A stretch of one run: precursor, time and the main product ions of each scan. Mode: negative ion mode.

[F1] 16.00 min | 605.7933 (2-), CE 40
|Peak m/z|Relative intensity|
|---:|---:|
|585.7913|100|
|605.7881|58|
|229.3355|32|
|626.1506|26|
|262.2819|25|

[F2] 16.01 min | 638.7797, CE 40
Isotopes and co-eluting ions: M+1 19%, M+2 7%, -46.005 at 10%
|Peak m/z|Relative intensity|
|---:|---:|
|225.9949|100|
|304.2747|60|
|304.2375|51|
|135.9709|26|
|50.0619|26|
|76.9797|25|
|78.9584|24|

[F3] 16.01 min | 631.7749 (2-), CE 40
|Peak m/z|Relative intensity|
|---:|---:|
|631.7793|100|
|611.7812|88|
|304.2647|23|
|184.6252|19|
|155.9399|19|
|250.9215|18|
|348.9594|18|
|149.6133|17|
|196.0938|17|
|158.7842|17|

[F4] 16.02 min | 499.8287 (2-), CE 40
|Peak m/z|Relative intensity|
|---:|---:|
|479.8313|100|
|226.3157|37|
|304.2469|32|
|499.8304|27|
|188.9398|26|
|76.9796|25|
|582.7723|16|
|388.0752|14|
|155.6042|13|
|243.3463|12|

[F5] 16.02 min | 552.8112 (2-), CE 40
|Peak m/z|Relative intensity|
|---:|---:|
|532.8151|100|
|552.8154|45|
|304.2589|20|
|226.1967|18|
|226.1712|14|
|720.5565|9|
|672.0502|9|
|1068.6848|9|
|122.9528|8|
|86.1597|8|

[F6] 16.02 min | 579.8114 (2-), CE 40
|Peak m/z|Relative intensity|
|---:|---:|
|400.8695|100|
|188.9398|77|
|559.8182|60|
|294.9060|52|
|226.2698|39|
|579.8073|28|
|304.2510|24|
|506.8314|23|
|612.7900|12|
|312.9132|11|

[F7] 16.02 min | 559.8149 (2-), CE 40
|Peak m/z|Relative intensity|
|---:|---:|
|559.8156|100|
|400.8678|73|
|294.9038|48|
|188.9393|42|
|506.8310|25|
|304.2737|17|
|304.2344|15|
|612.7981|14|
|293.0315|9|
|525.8298|8|

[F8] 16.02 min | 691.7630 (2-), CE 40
|Peak m/z|Relative intensity|
|---:|---:|
|691.7626|100|
|226.3271|9|
|304.2448|6|
|1086.5763|3|
|815.6093|3|
|685.8415|3|
|190.2450|3|
|337.4165|3|
|304.2794|3|
|387.8217|3|

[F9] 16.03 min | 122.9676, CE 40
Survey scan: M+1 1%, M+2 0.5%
|Peak m/z|Relative intensity|
|---:|---:|
|56.9955|100|
|59.9851|42|
|122.9671|24|
|51.9305|21|
|60.9708|14|

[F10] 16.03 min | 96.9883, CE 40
|Peak m/z|Relative intensity|
|---:|---:|
|56.9956|100|
|78.9591|52|
|78.9669|38|
|78.9747|7|

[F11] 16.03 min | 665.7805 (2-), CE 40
|Peak m/z|Relative intensity|
|---:|---:|
|665.7799|100|
|400.8681|41|
|188.9396|29|
|294.9040|24|
|506.8338|19|
|612.7983|16|
|304.2425|7|
|559.8139|7|
|718.7559|6|
|1237.0785|3|

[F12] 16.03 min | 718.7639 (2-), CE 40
|Peak m/z|Relative intensity|
|---:|---:|
|718.7630|100|
|400.8679|41|
|612.7986|25|
|506.8339|22|
|294.9041|20|
|188.9393|18|
|559.8168|11|
|304.2715|6|
|824.7260|6|
|312.9147|3|

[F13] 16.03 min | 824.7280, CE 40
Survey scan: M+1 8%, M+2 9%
|Peak m/z|Relative intensity|
|---:|---:|
|304.2582|100|
|400.8664|58|
|294.9027|43|
|188.9379|38|
|824.7246|35|
|719.8774|33|
|271.1857|27|
|135.0896|27|

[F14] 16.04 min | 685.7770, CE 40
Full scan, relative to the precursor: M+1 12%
|Peak m/z|Relative intensity|
|---:|---:|
|225.9792|100|
|304.2546|97|
|188.9398|94|
|226.0060|62|
|294.9046|46|
|246.0727|37|
|643.5102|37|
|58.0722|35|

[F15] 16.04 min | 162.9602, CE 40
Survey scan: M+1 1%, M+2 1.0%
|Peak m/z|Relative intensity|
|---:|---:|
|56.9956|100|
|122.9676|99|
|162.9602|18|
|140.9783|12|
|60.9929|1|
|59.9850|1|
|82.9749|1|

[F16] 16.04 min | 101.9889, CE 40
|Peak m/z|Relative intensity|
|---:|---:|
|61.9882|100|
|56.9956|32|
|97.6208|24|
|98.1782|23|
|99.9221|22|
|72.5986|22|
|96.4454|22|

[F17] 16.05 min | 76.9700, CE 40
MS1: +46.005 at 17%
|Peak m/z|Relative intensity|
|---:|---:|
|76.9700|100|
|59.9671|2|
|59.9852|2|
|69.1501|1|
|55.9728|1|

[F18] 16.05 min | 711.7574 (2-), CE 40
|Peak m/z|Relative intensity|
|---:|---:|
|711.7598|100|
|691.7625|76|
|304.2493|28|
|801.2998|11|
|1052.4004|9|
|664.9781|9|
|115.3558|7|

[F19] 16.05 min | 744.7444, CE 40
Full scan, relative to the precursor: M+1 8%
|Peak m/z|Relative intensity|
|---:|---:|
|304.2597|100|
|226.9221|71|
|744.7374|69|
|226.9432|68|
|728.6457|51|
|151.1282|48|
|271.0818|46|
|220.1853|45|
|239.0355|44|

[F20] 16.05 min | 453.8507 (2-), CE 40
|Peak m/z|Relative intensity|
|---:|---:|
|188.9400|100|
|400.8678|78|
|294.9039|70|
|453.8481|52|
|506.8327|23|
|790.4882|19|
|221.9214|17|
|170.5041|15|
|97.1624|15|
|108.2729|15|

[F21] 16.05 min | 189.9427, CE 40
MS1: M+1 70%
|Peak m/z|Relative intensity|
|---:|---:|
|189.9430|100|
|56.9956|82|
|59.9851|11|
|60.9884|8|
|62.9257|2|
|55.0832|2|
|84.9748|2|
|74.0323|2|

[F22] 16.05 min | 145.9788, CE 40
|Peak m/z|Relative intensity|
|---:|---:|
|83.0014|100|
|55.8887|92|
|55.5457|86|

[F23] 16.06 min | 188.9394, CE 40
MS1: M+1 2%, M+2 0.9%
|Peak m/z|Relative intensity|
|---:|---:|
|188.9395|100|
|56.9956|76|
|59.9851|18|
|82.9751|5|
|162.9601|3|
|114.9651|2|

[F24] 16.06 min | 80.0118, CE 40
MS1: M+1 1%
|Peak m/z|Relative intensity|
|---:|---:|
|75.0047|100|
|70.6847|92|
|59.0481|87|

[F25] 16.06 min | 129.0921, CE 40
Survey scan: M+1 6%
|Peak m/z|Relative intensity|
|---:|---:|
|129.0923|100|
|123.2992|41|
|82.6921|37|
|75.9722|34|

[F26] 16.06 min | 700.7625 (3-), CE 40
|Peak m/z|Relative intensity|
|---:|---:|
|700.7628|100|
|188.9402|8|
|983.6678|6|
|1723.7257|5|
|680.7728|5|
|230.3943|5|
|1016.1831|5|
|194.9834|4|
|318.0502|4|
|1214.6445|4|

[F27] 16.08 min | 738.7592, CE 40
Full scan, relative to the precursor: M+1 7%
|Peak m/z|Relative intensity|
|---:|---:|
|304.2636|100|
|188.9389|86|
|718.7495|86|
|161.9387|49|
|167.8041|46|

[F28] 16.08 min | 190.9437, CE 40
|Peak m/z|Relative intensity|
|---:|---:|
|190.9438|100|
|56.9956|76|
|59.9851|10|
|61.9893|9|
|111.0085|8|
|188.9399|4|
|99.9258|4|
|162.9603|3|
|74.8736|3|
|129.0337|2|

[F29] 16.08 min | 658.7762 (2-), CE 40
|Peak m/z|Relative intensity|
|---:|---:|
|638.7803|100|
|658.7763|61|
|227.9281|13|
|304.2556|10|
|188.9396|8|
|680.7631|7|
|173.8605|7|
|309.0076|6|
|171.3495|6|
|142.4758|6|

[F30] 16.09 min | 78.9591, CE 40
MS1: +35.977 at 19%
|Peak m/z|Relative intensity|
|---:|---:|
|78.9590|100|
|78.9189|1|

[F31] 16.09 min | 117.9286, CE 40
|Peak m/z|Relative intensity|
|---:|---:|
|117.9287|100|
|100.9259|29|
|61.8045|2|

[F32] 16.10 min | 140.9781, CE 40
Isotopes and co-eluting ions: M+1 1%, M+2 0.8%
|Peak m/z|Relative intensity|
|---:|---:|
|50.5172|100|
|111.5112|86|
|110.2869|81|
|130.3215|81|
|69.4761|81|
|73.6998|76|
|57.5652|75|
|75.7813|70|
|79.1979|68|
|57.9265|67|

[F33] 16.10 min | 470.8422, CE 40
|Peak m/z|Relative intensity|
|---:|---:|
|470.8437|100|
|452.8358|15|
|69.0968|12|
|149.0466|10|

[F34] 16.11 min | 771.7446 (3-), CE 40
|Peak m/z|Relative intensity|
|---:|---:|
|771.7454|100|
|612.7980|36|
|400.8680|28|
|665.7799|22|
|718.7654|13|
|506.8345|13|
|188.9391|10|
|294.9045|9|
|824.7271|4|
|559.8157|4|

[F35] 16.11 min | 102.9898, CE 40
|Peak m/z|Relative intensity|
|---:|---:|
|56.9955|100|
|101.4066|91|
|64.5222|86|
|75.4643|80|

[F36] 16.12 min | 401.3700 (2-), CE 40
|Peak m/z|Relative intensity|
|---:|---:|
|188.9394|100|
|294.9038|54|
|206.9501|7|
|312.9146|6|
|189.9429|4|
|56.9956|4|
|295.9073|4|
|162.9601|3|
|356.9028|2|

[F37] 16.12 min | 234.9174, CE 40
|Peak m/z|Relative intensity|
|---:|---:|
|220.1470|100|
|216.9257|90|
|78.9590|22|
|205.1231|12|
|178.1001|6|
|188.9392|5|
|76.9798|3|
|229.0396|2|

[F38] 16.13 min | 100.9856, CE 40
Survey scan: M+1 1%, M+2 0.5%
|Peak m/z|Relative intensity|
|---:|---:|
|56.9957|100|
|60.9929|64|

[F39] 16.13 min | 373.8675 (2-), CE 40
|Peak m/z|Relative intensity|
|---:|---:|
|373.8682|100|
|76.9799|54|
|188.9397|38|
|78.9592|17|
|370.8732|12|
|56.9956|8|
|228.1487|7|
|294.9037|5|
|404.8665|5|
|304.2674|5|

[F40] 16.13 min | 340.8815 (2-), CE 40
|Peak m/z|Relative intensity|
|---:|---:|
|320.8856|100|
|76.9798|27|
|188.9393|17|
|78.9591|14|
|340.8821|13|
|226.3785|10|
|304.2726|8|
|321.3865|6|
|304.2361|5|
|670.1272|4|

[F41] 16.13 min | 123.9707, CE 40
|Peak m/z|Relative intensity|
|---:|---:|
|56.9955|100|
|78.9592|40|
|60.9883|35|
|66.9880|33|
|112.9920|30|

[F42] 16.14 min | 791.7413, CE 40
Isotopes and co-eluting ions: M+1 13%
|Peak m/z|Relative intensity|
|---:|---:|
|227.7913|100|
|771.7375|88|
|227.7685|59|
|304.2470|56|
|713.1068|51|
|593.0968|48|
|377.3651|48|
|125.1426|46|
|243.1193|44|
|504.4668|44|

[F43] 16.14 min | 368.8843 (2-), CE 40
|Peak m/z|Relative intensity|
|---:|---:|
|188.9392|100|
|294.9041|41|
|402.8731|26|
|400.8673|25|
|304.2449|25|
|189.9428|24|
|190.9438|23|
|296.9096|18|
|348.8894|16|
|295.9066|14|

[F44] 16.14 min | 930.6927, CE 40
|Peak m/z|Relative intensity|
|---:|---:|
|400.8667|100|
|930.6871|47|
|294.9039|40|
|188.9397|39|
|227.7896|33|
|612.7967|27|
|304.2734|20|
|142.9084|16|

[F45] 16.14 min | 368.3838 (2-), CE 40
|Peak m/z|Relative intensity|
|---:|---:|
|188.9394|100|
|294.9039|53|
|400.8684|42|
|334.8965|21|
|347.8869|14|
|56.9956|10|
|206.9503|7|
|228.9318|7|
|312.9141|6|
|189.9428|5|

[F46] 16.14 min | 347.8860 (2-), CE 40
|Peak m/z|Relative intensity|
|---:|---:|
|188.9395|100|
|294.9038|49|
|400.8684|35|
|56.9956|11|
|347.8881|7|
|312.9151|5|
|206.9507|5|
|506.8302|4|
|59.9851|3|
|162.9604|3|

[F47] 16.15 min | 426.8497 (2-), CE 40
|Peak m/z|Relative intensity|
|---:|---:|
|426.8499|100|
|76.9799|24|
|188.9390|21|
|78.9589|8|
|228.4556|7|
|304.2609|6|
|520.8607|5|
|274.6376|4|
|160.8645|4|
|63.8528|4|

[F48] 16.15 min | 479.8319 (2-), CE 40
|Peak m/z|Relative intensity|
|---:|---:|
|479.8321|100|
|188.9392|18|
|76.9798|17|
|952.7437|8|
|105.8705|8|
|294.9043|8|
|607.0916|7|
|812.8518|7|
|94.7657|7|
|138.8587|7|

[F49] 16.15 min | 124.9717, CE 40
|Peak m/z|Relative intensity|
|---:|---:|
|56.9956|100|
|86.2182|75|
|63.7096|69|
|53.7186|66|

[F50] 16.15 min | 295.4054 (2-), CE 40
|Peak m/z|Relative intensity|
|---:|---:|
|188.9394|100|
|56.9956|17|
|206.9500|8|
|312.9146|5|
|400.8683|4|
|162.9601|3|
|189.9427|3|
|59.9851|3|
|356.9044|2|
|82.9747|1|

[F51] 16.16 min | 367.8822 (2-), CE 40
|Peak m/z|Relative intensity|
|---:|---:|
|188.9395|100|
|294.9037|52|
|400.8683|48|
|334.8963|21|
|347.8864|19|
|56.9956|9|
|228.9306|7|
|206.9505|6|
|226.5604|5|
|506.8388|4|

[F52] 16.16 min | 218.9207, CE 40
|Peak m/z|Relative intensity|
|---:|---:|
|78.9590|100|
|76.9798|7|

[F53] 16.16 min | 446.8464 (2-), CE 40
|Peak m/z|Relative intensity|
|---:|---:|
|426.8498|100|
|446.8470|25|
|76.9797|19|
|188.9397|11|
|227.3963|10|
|304.2530|8|
|468.8458|6|
|78.9589|5|
|391.2600|5|
|135.9330|5|

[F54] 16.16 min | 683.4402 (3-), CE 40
|Peak m/z|Relative intensity|
|---:|---:|
|683.4414|100|
|718.7631|20|
|188.9393|18|
|400.8667|17|
|824.7291|10|
|506.8323|10|
|771.7478|10|
|612.7988|9|
|294.9036|6|
|665.7795|5|

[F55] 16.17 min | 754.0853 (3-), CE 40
|Peak m/z|Relative intensity|
|---:|---:|
|754.0851|100|
|188.9396|20|
|824.7319|17|
|877.7156|12|
|930.6918|12|
|612.7990|11|
|400.8716|10|
|771.7429|9|
|718.7639|8|
|294.9048|7|

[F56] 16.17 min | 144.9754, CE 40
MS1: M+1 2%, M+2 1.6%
|Peak m/z|Relative intensity|
|---:|---:|
|54.8648|100|
|107.7777|92|
|118.0085|90|
|56.9243|85|
|88.8232|85|

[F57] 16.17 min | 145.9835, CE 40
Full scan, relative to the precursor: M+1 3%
|Peak m/z|Relative intensity|
|---:|---:|
|80.0117|100|
|53.7307|99|
|78.1412|96|
|87.4148|93|
|68.5120|89|
|121.7724|86|
|81.5318|85|
|76.8978|79|

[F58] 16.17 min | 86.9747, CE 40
|Peak m/z|Relative intensity|
|---:|---:|
|78.9590|100|
|76.9796|2|

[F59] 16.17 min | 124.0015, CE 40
|Peak m/z|Relative intensity|
|---:|---:|
|56.9954|100|
|94.0300|76|
|111.2174|54|
|83.9504|52|

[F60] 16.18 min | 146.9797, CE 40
|Peak m/z|Relative intensity|
|---:|---:|
|110.2025|100|
|61.9883|92|
|134.9657|86|
|50.4891|86|
|51.2310|86|
|116.1019|80|
|68.1933|80|

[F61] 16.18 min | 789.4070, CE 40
|Peak m/z|Relative intensity|
|---:|---:|
|304.2672|100|
|226.1460|72|
|188.9395|72|
|677.4409|38|
|511.7476|33|
|531.7674|31|
|531.3209|30|
|82.0306|26|

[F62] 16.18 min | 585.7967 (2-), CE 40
|Peak m/z|Relative intensity|
|---:|---:|
|585.7986|100|
|226.2729|18|
|304.2443|14|
|188.9394|8|
|150.0648|7|
|400.8638|7|
|645.1824|6|
|149.3835|6|
|122.8356|6|
|544.5433|6|

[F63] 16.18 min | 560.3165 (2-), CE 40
|Peak m/z|Relative intensity|
|---:|---:|
|400.8681|100|
|188.9396|76|
|294.9041|66|
|506.8354|28|
|560.3136|27|
|612.7986|13|
|312.9149|11|
|401.8746|7|
|338.5416|6|
|189.9435|5|

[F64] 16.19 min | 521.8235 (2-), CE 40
|Peak m/z|Relative intensity|
|---:|---:|
|499.8282|100|
|479.8300|70|
|226.0910|67|
|304.2502|62|
|76.9797|30|
|188.9392|26|
|260.1281|25|
|109.9631|24|
|93.4231|24|
|593.7021|22|

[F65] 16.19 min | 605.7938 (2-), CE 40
|Peak m/z|Relative intensity|
|---:|---:|
|585.7969|100|
|605.7938|52|
|188.9402|13|
|194.7654|13|
|708.3479|12|
|342.2316|12|
|607.3686|11|

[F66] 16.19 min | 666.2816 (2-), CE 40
|Peak m/z|Relative intensity|
|---:|---:|
|400.8687|100|
|666.2828|59|
|188.9394|59|
|294.9035|50|
|506.8333|39|
|612.7990|32|
|718.7582|12|
|225.9814|11|
|401.8716|10|
|559.8144|8|

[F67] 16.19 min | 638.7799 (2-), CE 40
|Peak m/z|Relative intensity|
|---:|---:|
|638.7799|100|
|304.2679|24|
|343.5772|8|

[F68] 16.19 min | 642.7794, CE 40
|Peak m/z|Relative intensity|
|---:|---:|
|598.7868|100|
|227.2281|77|
|206.2420|52|
|304.2422|51|

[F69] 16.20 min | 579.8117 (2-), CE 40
|Peak m/z|Relative intensity|
|---:|---:|
|559.8155|100|
|400.8684|72|
|188.9396|40|
|294.9035|36|
|579.8112|34|
|506.8334|21|
|612.7980|14|
|304.2502|5|
|718.7628|4|
|312.9145|4|

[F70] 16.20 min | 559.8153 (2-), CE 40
|Peak m/z|Relative intensity|
|---:|---:|
|400.8690|100|
|559.8153|92|
|188.9395|86|
|294.9039|69|
|506.8316|26|
|612.7955|11|
|312.9144|7|
|206.9503|5|
|400.9284|5|
|779.0893|3|

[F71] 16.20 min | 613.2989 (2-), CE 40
|Peak m/z|Relative intensity|
|---:|---:|
|400.8686|100|
|294.9039|52|
|188.9395|41|
|506.8327|31|
|613.2991|7|
|401.8722|7|
|312.9128|6|
|206.9487|3|
|304.2677|3|
|507.8354|3|

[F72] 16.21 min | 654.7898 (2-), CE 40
|Peak m/z|Relative intensity|
|---:|---:|
|612.7983|100|
|400.8684|58|
|632.7943|48|
|188.9393|34|
|506.8347|28|
|294.9041|27|
|654.7850|17|
|559.8146|13|
|718.7637|6|
|304.2506|5|

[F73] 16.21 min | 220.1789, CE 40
|Peak m/z|Relative intensity|
|---:|---:|
|220.1788|100|
|205.1237|21|
|78.9590|9|
|148.0528|5|
|213.1606|1|

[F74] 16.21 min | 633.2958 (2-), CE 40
|Peak m/z|Relative intensity|
|---:|---:|
|612.7986|100|
|400.8684|78|
|294.9038|42|
|188.9395|39|
|613.3001|26|
|506.8329|23|
|304.2557|10|
|718.7601|7|
|633.2910|6|
|559.8144|5|

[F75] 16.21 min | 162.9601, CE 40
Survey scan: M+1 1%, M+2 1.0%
|Peak m/z|Relative intensity|
|---:|---:|
|56.9956|100|
|122.9676|97|
|162.9600|16|
|140.9781|11|
|96.9881|2|
|59.9852|2|
|57.9152|1|

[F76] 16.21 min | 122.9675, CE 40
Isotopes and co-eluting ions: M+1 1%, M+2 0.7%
|Peak m/z|Relative intensity|
|---:|---:|
|56.9957|100|
|59.9852|32|
|90.0160|16|
|59.9676|14|
|111.9077|14|
|98.9270|13|

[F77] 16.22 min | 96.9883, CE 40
|Peak m/z|Relative intensity|
|---:|---:|
|56.9956|100|
|78.9591|10|
|78.9668|8|
|57.1830|5|
|72.6210|4|
|64.1383|4|

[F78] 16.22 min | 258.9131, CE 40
|Peak m/z|Relative intensity|
|---:|---:|
|258.9134|100|
|76.9798|98|
|78.9589|8|
|62.9641|2|
|240.9032|1|

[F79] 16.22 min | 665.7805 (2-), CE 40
|Peak m/z|Relative intensity|
|---:|---:|
|665.7805|100|
|400.8687|43|
|188.9396|25|
|294.9038|22|
|506.8321|17|
|612.7978|16|
|559.8169|6|
|718.7646|5|
|824.7253|3|
|312.9156|2|

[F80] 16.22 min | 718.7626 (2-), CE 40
|Peak m/z|Relative intensity|
|---:|---:|
|718.7631|100|
|400.8685|44|
|294.9040|23|
|506.8333|23|
|612.7977|23|
|188.9396|17|
|559.8151|8|
|824.7313|3|
|665.7806|3|
|312.9144|3|

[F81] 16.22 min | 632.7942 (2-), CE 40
|Peak m/z|Relative intensity|
|---:|---:|
|612.7985|100|
|400.8687|73|
|294.9040|33|
|188.9396|32|
|506.8331|27|
|632.7964|16|
|718.7651|7|
|559.8135|5|
|304.2589|5|
|206.9500|3|

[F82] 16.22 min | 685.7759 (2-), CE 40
|Peak m/z|Relative intensity|
|---:|---:|
|665.7806|100|
|400.8686|63|
|685.7767|50|
|612.7980|33|
|188.9396|29|
|294.9039|28|
|506.8325|26|
|559.8167|20|
|718.7629|11|
|824.7212|4|

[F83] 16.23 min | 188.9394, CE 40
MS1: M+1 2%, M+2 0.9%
|Peak m/z|Relative intensity|
|---:|---:|
|188.9395|100|
|56.9956|73|
|59.9851|17|
|82.9749|8|
|162.9602|3|
|114.9647|2|
|130.9105|1|
|80.1036|1|

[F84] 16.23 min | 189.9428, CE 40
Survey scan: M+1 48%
|Peak m/z|Relative intensity|
|---:|---:|
|189.9429|100|
|56.9956|80|
|59.9852|9|
|60.9884|9|
|82.9749|2|
|162.9600|2|
|83.9785|2|
|115.9683|1|
|114.9649|1|
|145.9832|1|

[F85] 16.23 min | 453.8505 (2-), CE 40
|Peak m/z|Relative intensity|
|---:|---:|
|188.9394|100|
|400.8687|83|
|294.9040|64|
|453.8515|48|
|506.8318|22|
|312.9146|8|
|206.9499|7|
|294.9418|3|
|401.8753|3|
|471.8476|3|

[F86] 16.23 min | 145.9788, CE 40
|Peak m/z|Relative intensity|
|---:|---:|
|80.0117|100|
|92.1050|90|
|79.0164|79|
|77.9635|71|

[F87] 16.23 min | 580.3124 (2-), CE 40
|Peak m/z|Relative intensity|
|---:|---:|
|400.8689|100|
|559.8152|67|
|188.9394|67|
|294.9034|62|
|506.8338|30|
|560.3156|25|
|612.7965|24|
|401.8727|15|
|580.3145|10|
|718.7614|8|

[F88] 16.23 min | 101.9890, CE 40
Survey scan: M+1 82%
|Peak m/z|Relative intensity|
|---:|---:|
|61.9882|100|
|56.9957|75|
|61.9965|22|
|60.0110|19|
|99.9833|16|

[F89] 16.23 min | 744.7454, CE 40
|Peak m/z|Relative intensity|
|---:|---:|
|228.7494|100|
|115.9906|70|
|455.0897|69|
|313.4587|62|
|149.3075|62|
|69.5493|60|
|85.7853|57|
|84.8419|55|

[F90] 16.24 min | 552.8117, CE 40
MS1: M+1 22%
|Peak m/z|Relative intensity|
|---:|---:|
|532.8154|100|
|304.2652|94|
|76.9799|79|
|297.2846|72|
|76.0929|59|

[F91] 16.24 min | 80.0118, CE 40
|Peak m/z|Relative intensity|
|---:|---:|
|58.5465|100|

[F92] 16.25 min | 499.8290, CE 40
|Peak m/z|Relative intensity|
|---:|---:|
|479.8336|100|
|188.9390|33|
|76.9798|23|
|455.7255|16|
|56.0349|14|
|313.3268|14|
|466.2146|14|

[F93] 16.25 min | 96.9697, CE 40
|Peak m/z|Relative intensity|
|---:|---:|
|56.9956|100|
|78.9668|12|
|78.9592|6|
|89.8774|4|
|54.0183|3|

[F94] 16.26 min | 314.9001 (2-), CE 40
|Peak m/z|Relative intensity|
|---:|---:|
|188.9395|100|
|400.8680|38|
|294.9040|26|
|228.9321|20|
|56.9954|10|
|206.9494|6|
|162.9604|3|
|59.9851|3|
|304.2491|2|
|227.8265|2|

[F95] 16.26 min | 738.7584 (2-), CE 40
|Peak m/z|Relative intensity|
|---:|---:|
|718.7631|100|
|738.7587|72|
|612.7979|59|
|400.8686|57|
|188.9395|26|
|665.7810|22|
|294.9039|22|
|559.8164|22|
|506.8333|21|
|824.7302|5|

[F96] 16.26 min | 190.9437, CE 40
|Peak m/z|Relative intensity|
|---:|---:|
|190.9437|100|
|56.9956|76|
|59.9851|9|
|61.9893|9|
|188.9401|5|
|162.9605|4|
|58.9997|3|
|84.9908|3|
|84.9792|2|
|82.9751|2|

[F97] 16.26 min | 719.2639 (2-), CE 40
|Peak m/z|Relative intensity|
|---:|---:|
|400.8687|100|
|506.8333|56|
|294.9041|54|
|188.9395|53|
|612.7974|49|
|719.2627|49|
|559.8154|14|
|665.7747|10|
|824.7344|8|
|401.8719|8|

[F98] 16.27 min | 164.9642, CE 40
|Peak m/z|Relative intensity|
|---:|---:|
|56.9956|100|
|124.9717|52|
|122.9675|38|
|149.0094|23|
|59.0137|15|
|142.9823|12|
|164.9647|11|
|121.0294|10|
|162.9605|5|
|140.9789|5|

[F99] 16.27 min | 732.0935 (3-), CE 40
|Peak m/z|Relative intensity|
|---:|---:|
|718.7633|100|
|732.0950|67|
|188.9396|37|
|824.7280|35|
|877.6989|29|
|771.7436|25|
|612.7967|22|
|400.8697|21|
|930.6967|19|
|294.9044|16|

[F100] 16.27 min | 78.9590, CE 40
|Peak m/z|Relative intensity|
|---:|---:|
|78.9590|100|
|78.9189|1|

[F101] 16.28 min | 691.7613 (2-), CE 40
|Peak m/z|Relative intensity|
|---:|---:|
|691.7616|100|
|304.2733|4|
|322.3554|3|
|119.7721|3|
|638.0219|3|
|686.1496|3|
|1044.0576|3|
|213.0569|3|

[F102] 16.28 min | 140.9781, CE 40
|Peak m/z|Relative intensity|
|---:|---:|
|109.1889|100|
|51.3810|80|
|77.9328|73|
|121.8518|71|

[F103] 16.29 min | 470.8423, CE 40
|Peak m/z|Relative intensity|
|---:|---:|
|470.8421|100|
|304.2603|18|
|452.8344|13|
|76.9796|9|
|417.8396|5|
|90.0489|5|
|382.0827|5|
|404.8134|4|
|228.9355|4|
|240.2899|4|

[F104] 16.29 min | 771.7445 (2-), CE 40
|Peak m/z|Relative intensity|
|---:|---:|
|771.7452|100|
|612.7977|38|
|400.8686|31|
|188.9396|19|
|294.9035|15|
|506.8333|14|
|665.7797|12|
|718.7626|9|
|559.8148|8|
|824.7257|3|

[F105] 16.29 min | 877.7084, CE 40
|Peak m/z|Relative intensity|
|---:|---:|
|188.9395|100|
|304.2932|81|
|304.2319|68|
|95.0301|52|
|139.9684|51|
|597.3640|50|
|476.2804|48|
|523.0186|45|

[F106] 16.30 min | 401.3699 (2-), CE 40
|Peak m/z|Relative intensity|
|---:|---:|
|188.9394|100|
|294.9037|56|
|206.9501|6|
|312.9146|6|
|189.9428|4|
|56.9956|4|
|295.9069|4|
|162.9601|3|
|356.9037|1|

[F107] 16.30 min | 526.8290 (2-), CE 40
|Peak m/z|Relative intensity|
|---:|---:|
|506.8331|100|
|400.8686|87|
|188.9396|62|
|294.9039|60|
|526.8284|24|
|612.7908|9|
|312.9157|8|
|206.9492|7|
|228.8595|4|
|304.2624|4|

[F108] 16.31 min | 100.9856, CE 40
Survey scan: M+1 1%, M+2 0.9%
|Peak m/z|Relative intensity|
|---:|---:|
|56.9955|100|
|60.9928|63|
|78.4344|19|
|61.3791|19|
|56.9926|18|
|88.4388|17|
|56.4610|15|
|75.8387|15|
|60.4921|15|
|54.3836|13|

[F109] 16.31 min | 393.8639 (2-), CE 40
|Peak m/z|Relative intensity|
|---:|---:|
|373.8679|100|
|393.8632|25|
|76.9799|22|
|188.9395|14|
|78.9589|6|
|373.8148|5|
|227.7210|4|
|304.2507|4|
|374.3680|4|
|81.0578|3|

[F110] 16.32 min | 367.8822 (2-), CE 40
|Peak m/z|Relative intensity|
|---:|---:|
|188.9394|100|
|294.9040|43|
|400.8679|28|
|190.9438|24|
|402.8724|23|
|296.9073|20|
|334.8968|19|
|189.9427|17|
|348.8892|16|
|401.8720|15|

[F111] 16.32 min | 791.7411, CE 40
|Peak m/z|Relative intensity|
|---:|---:|
|188.9399|100|
|304.2551|33|
|771.7404|27|
|139.0669|24|
|577.2586|23|
|704.0071|22|
|310.1089|22|
|246.7565|22|
|90.0730|22|

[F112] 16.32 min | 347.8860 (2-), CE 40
|Peak m/z|Relative intensity|
|---:|---:|
|188.9394|100|
|294.9036|54|
|400.8685|38|
|56.9956|12|
|347.8846|7|
|206.9500|6|
|506.8309|4|
|312.9135|3|
|59.9852|3|
|304.2686|3|

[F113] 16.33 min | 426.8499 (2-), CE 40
|Peak m/z|Relative intensity|
|---:|---:|
|426.8499|100|
|76.9798|23|
|188.9392|18|
|226.7267|8|
|304.2707|6|
|78.9589|5|
|373.8706|5|
|445.6096|3|
|445.6788|3|
|129.9405|3|

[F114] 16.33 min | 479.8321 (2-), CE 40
|Peak m/z|Relative intensity|
|---:|---:|
|479.8328|100|
|188.9394|19|
|76.9799|14|
|228.8947|5|
|294.9067|4|
|400.8673|4|
|127.7428|3|
|111.9992|3|
|379.0816|3|
|125.0626|3|

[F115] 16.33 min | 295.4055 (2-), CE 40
|Peak m/z|Relative intensity|
|---:|---:|
|188.9394|100|
|56.9956|18|
|206.9500|8|
|312.9144|5|
|400.8682|5|
|189.9426|4|
|162.9601|3|
|59.9851|3|
|356.9042|2|
|82.9748|2|

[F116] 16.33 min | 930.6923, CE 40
|Peak m/z|Relative intensity|
|---:|---:|
|400.8676|100|
|930.6886|38|
|294.9044|35|
|188.9401|24|
|612.7943|18|
|506.8305|12|
|228.0202|9|
|304.2657|6|
|203.0295|6|
|312.7616|6|

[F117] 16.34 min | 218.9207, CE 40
|Peak m/z|Relative intensity|
|---:|---:|
|78.9591|100|
|76.9797|7|
|218.9209|1|

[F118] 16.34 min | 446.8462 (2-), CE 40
|Peak m/z|Relative intensity|
|---:|---:|
|426.8502|100|
|446.8465|28|
|188.9399|14|
|76.9799|12|
|294.9052|5|
|427.3504|5|
|343.6892|4|
|468.8439|4|
|135.7951|4|
|402.8302|4|

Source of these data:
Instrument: Thermo Q Exactive HF-X Orbitrap
Method: negative ion data-dependent MS/MS
Run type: pooled QC
Sample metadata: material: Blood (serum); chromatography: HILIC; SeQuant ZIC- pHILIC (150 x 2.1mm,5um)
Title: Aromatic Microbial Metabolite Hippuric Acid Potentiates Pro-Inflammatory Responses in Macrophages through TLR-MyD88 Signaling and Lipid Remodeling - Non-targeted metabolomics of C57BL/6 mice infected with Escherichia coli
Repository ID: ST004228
